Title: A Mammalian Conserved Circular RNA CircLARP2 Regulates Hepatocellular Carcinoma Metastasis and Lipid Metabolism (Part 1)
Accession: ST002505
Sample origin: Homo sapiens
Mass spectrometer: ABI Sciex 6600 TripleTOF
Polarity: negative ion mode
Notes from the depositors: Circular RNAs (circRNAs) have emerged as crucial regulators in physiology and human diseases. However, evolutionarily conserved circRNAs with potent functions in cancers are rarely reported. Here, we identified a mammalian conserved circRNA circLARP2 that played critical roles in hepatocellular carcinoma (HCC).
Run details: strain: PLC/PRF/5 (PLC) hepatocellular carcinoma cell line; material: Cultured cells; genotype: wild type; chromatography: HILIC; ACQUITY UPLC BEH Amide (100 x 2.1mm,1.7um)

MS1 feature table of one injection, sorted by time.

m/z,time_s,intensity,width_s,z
217.083,412,9.3e3,7,1
384.054,412,3.7e3,6,-
199.072,412,3.5e3,7,-
239.064,412,2.6e3,5,1
515.236,412,2.0e3,5,1
586.275,412,1.6e3,6,1
182.043,412,1.4e3,4,-
136.052,412,1.2e3,12,-
187.110,412,1.1e3,4,-
333.059,412,8.7e3,10,-
142.050,412,2.2e3,5,-
394.143,412,1.2e3,9,-
339.042,413,2.1e3,6,-
373.205,413,1.2e3,4,-
376.101,413,1.0e3,7,-
685.389,414,2.6e3,6,-
634.070,414,1.9e3,4,-
536.219,415,7.4e3,5,1
773.079,415,1.8e3,5,-
248.971,415,1.4e3,36,-
334.061,415,1.0e3,10,-
259.024,415,4.6e3,4,-
236.986,415,3.9e3,6,-
175.019,415,2.3e3,5,-
391.016,415,2.2e3,6,-
235.993,415,2.1e3,3,-
357.052,415,1.8e3,2,-
351.957,415,1.6e3,4,-
397.023,415,1.1e3,5,-
391.146,416,9.6e3,3,-
391.012,416,2.7e3,4,-
134.018,416,2.5e3,13,-
209.009,416,1.7e3,5,-
183.044,416,1.5e3,3,-
89.027,416,1.4e3,3,-
176.041,416,1.2e3,7,-
686.394,416,1.1e3,5,-
318.129,416,1.1e3,4,-
254.993,417,3.7e3,4,-
138.020,417,1.5e3,81,-
94.981,417,1.3e3,31,-
773.382,417,1.3e3,4,-
96.969,417,1.1e3,18,-
276.973,417,1.1e3,3,-
288.082,417,2.9e3,3,-
76.970,417,2.8e3,34,-
671.330,417,2.7e3,8,1
525.266,417,1.6e3,4,-
71.014,417,1.4e3,15,-
475.204,417,1.1e3,4,-
321.130,418,5.6e3,6,1
331.113,418,4.5e3,5,-
392.093,418,2.5e3,3,-
176.045,418,1.5e3,14,-
310.078,418,1.4e3,3,-
239.041,418,1.3e3,4,-
382.134,418,1.0e3,3,-
411.202,419,1.4e3,5,-
493.192,419,5.2e3,5,1
607.187,419,2.6e3,8,1
679.293,419,2.5e3,4,1
580.165,420,1.7e3,5,1
563.031,420,1.6e3,7,-
458.228,421,8.2e3,6,1
115.004,421,7.4e3,13,-
171.008,421,5.3e3,8,1
269.077,421,3.1e3,5,-
118.051,421,1.5e3,23,-
280.020,421,1.5e3,7,-
359.126,421,1.2e3,12,-
344.150,421,1.0e3,8,-
396.113,422,8.4e3,4,1
462.184,422,7.0e3,5,1
171.005,422,5.5e3,12,1
175.025,422,2.1e3,4,-
471.183,422,6.9e3,4,1
229.085,422,3.2e3,7,1
650.065,422,3.2e3,4,1
410.561,422,1.8e3,6,2
672.049,422,1.6e3,4,-
248.973,422,1.2e3,13,-
386.032,423,9.7e3,3,1
236.988,423,6.0e3,5,-
274.104,423,3.1e3,6,-
572.231,423,1.7e3,7,-
235.991,423,1.6e3,5,-
183.041,423,1.3e3,21,-
306.076,423,1.2e3,17,-
418.191,423,1.1e3,7,1
328.012,423,1.0e3,12,-
327.033,423,1.0e3,8,-
389.101,424,3.1e3,5,-
167.046,424,1.0e3,7,-
304.114,425,7.1e3,8,1
141.067,425,4.9e3,6,1
511.114,425,1.2e3,8,-
429.125,425,1.2e3,5,-
132.030,425,9.3e3,4,-
293.080,425,3.6e3,5,1
473.089,425,2.0e3,5,-
111.009,426,7.3e3,5,1
436.170,427,2.4e3,5,-
491.064,427,1.4e3,4,1
244.100,427,1.1e3,5,-
469.084,428,1.5e3,6,-
551.220,428,1.2e3,6,1
788.227,429,1.3e3,4,1
359.193,429,1.0e3,6,-
357.141,430,2.5e3,6,1
462.185,430,2.3e3,5,-
388.172,430,1.8e3,11,-
330.130,430,1.4e3,7,-
393.070,430,1.0e3,4,-
217.082,431,8.6e3,4,-
558.251,431,3.8e3,4,1
563.228,431,2.7e3,4,-
365.070,431,2.3e3,4,1
318.018,431,2.3e3,7,-
759.183,431,2.2e3,7,-
147.032,431,1.5e3,7,-
399.043,431,1.1e3,4,-
175.019,431,6.8e3,7,1
876.311,431,4.2e3,4,1
509.043,431,1.8e3,7,-
328.007,431,1.2e3,8,-
215.066,431,1.1e3,6,-
242.079,431,1.1e3,8,-
562.051,431,1.1e3,4,-
265.008,431,1.1e3,9,-
191.017,432,1.5e3,5,-
151.984,432,1.2e3,7,-
134.016,432,1.1e3,7,-
283.104,433,8.2e3,4,1
274.102,433,6.8e3,4,1
374.156,433,1.8e3,4,-
359.123,433,1.0e3,9,-
334.124,434,7.7e3,4,1
247.039,434,2.4e3,10,-
387.152,434,2.0e3,7,-
758.330,434,1.5e3,4,1
506.099,434,1.4e3,7,1
432.175,434,1.3e3,3,-
581.228,434,1.3e3,3,-
265.092,434,1.2e3,4,-
334.128,434,5.1e3,6,-
403.558,434,3.9e3,6,-
302.995,434,3.4e3,7,-
342.094,434,3.0e3,4,-
360.143,434,2.4e3,5,-
682.131,434,1.0e3,5,-
444.092,435,8.7e3,3,1
632.206,435,7.6e3,5,-
229.010,435,5.5e3,10,-
246.073,435,4.5e3,2,-
342.953,435,3.3e3,3,-
388.059,435,1.8e3,6,-
810.117,435,1.5e3,4,-
562.037,436,7.3e3,5,-
79.957,436,6.8e3,3,-
660.004,436,6.5e3,3,-
432.090,436,5.3e3,3,-
174.938,436,4.5e3,3,-
98.955,436,3.9e3,3,-
1104.102,436,2.4e3,3,-
408.009,436,2.4e3,5,-
211.000,436,2.2e3,8,-
473.049,436,2.2e3,3,-
620.018,436,2.1e3,3,-
1081.114,436,4.8e3,3,-
761.074,436,2.4e3,3,-
906.134,438,2.5e3,5,-
466.952,438,2.0e3,4,-
623.071,438,1.2e3,8,-
805.045,438,5.0e3,4,-
596.986,438,2.2e3,6,-
609.215,438,1.6e3,4,-
111.017,439,5.5e3,5,-
923.367,439,2.9e3,4,-
607.185,439,2.8e3,4,-
685.050,439,2.4e3,4,-
609.957,439,1.6e3,4,-
605.253,439,1.6e3,4,-
605.796,439,1.6e3,5,-
384.983,440,9.5e3,6,-
614.065,440,5.4e3,8,-
560.975,440,3.0e3,3,-
611.192,440,2.7e3,4,-
711.006,440,2.6e3,5,-
607.777,440,2.1e3,4,-
885.003,440,1.6e3,3,-
401.737,440,6.0e3,4,-
886.958,440,4.6e3,3,-
565.071,440,2.8e3,4,-
1012.209,440,2.6e3,4,-
633.070,440,2.2e3,7,-
545.907,440,2.0e3,3,-
610.554,440,2.0e3,6,-
613.064,440,2.0e3,8,-
611.542,440,1.6e3,5,-
610.216,441,8.7e3,7,-
